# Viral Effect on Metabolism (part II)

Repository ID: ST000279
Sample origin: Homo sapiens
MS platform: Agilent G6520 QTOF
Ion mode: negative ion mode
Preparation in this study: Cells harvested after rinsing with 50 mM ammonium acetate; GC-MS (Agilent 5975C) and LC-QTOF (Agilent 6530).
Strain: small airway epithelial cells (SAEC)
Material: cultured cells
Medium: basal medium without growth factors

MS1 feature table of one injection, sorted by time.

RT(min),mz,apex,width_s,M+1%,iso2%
14.35,235.183,1.1e3,11,-,-
14.35,444.246,9.2e2,19,-,-
14.35,605.997,8.8e2,142,-,-
14.35,210.920,7.7e2,13,-,-
14.35,316.061,7.5e2,11,-,-
14.37,450.313,1.4e3,33,-,-
14.37,304.171,1.4e3,15,-,-
14.37,583.351,1.0e3,11,-,-
14.37,271.079,9.6e2,55,-,-
14.39,417.268,1.3e3,115,-,-
14.39,271.025,1.2e3,18,-,-
14.39,263.040,9.9e2,10,-,-
14.39,457.291,7.6e2,8,-,-
14.40,60.994,9.4e2,10,-,-
14.40,446.254,7.8e2,7,-,-
14.42,263.105,7.9e2,25,-,-
14.42,420.257,7.8e2,17,-,-
14.42,334.146,7.6e2,24,-,-
14.44,292.888,1.0e3,9,-,-
14.45,192.070,1.2e3,25,-,-
14.47,199.171,1.0e3,17,-,-
14.47,276.048,7.9e2,11,-,-
14.47,503.279,7.6e2,10,-,-
14.48,431.272,9.2e2,10,-,-
14.48,538.324,7.7e2,76,-,-
14.50,461.287,1.7e3,10,-,-
14.50,605.990,1.0e3,6,-,-
14.50,460.305,1.0e3,38,-,-
14.50,415.273,7.8e2,31,-,-
14.53,515.294,1.1e3,46,-,-
14.53,325.187,8.9e2,13,-,-
14.55,352.036,9.1e2,74,-,-
14.55,565.324,8.7e2,9,-,-
14.55,474.273,8.0e2,17,-,-
14.57,195.033,1.1e3,45,-,-
14.57,491.287,8.1e2,10,-,-
14.57,208.934,7.6e2,32,-,-
14.58,391.252,1.1e3,10,-,-
14.58,205.054,1.1e3,36,-,-
14.60,263.042,9.5e2,7,-,-
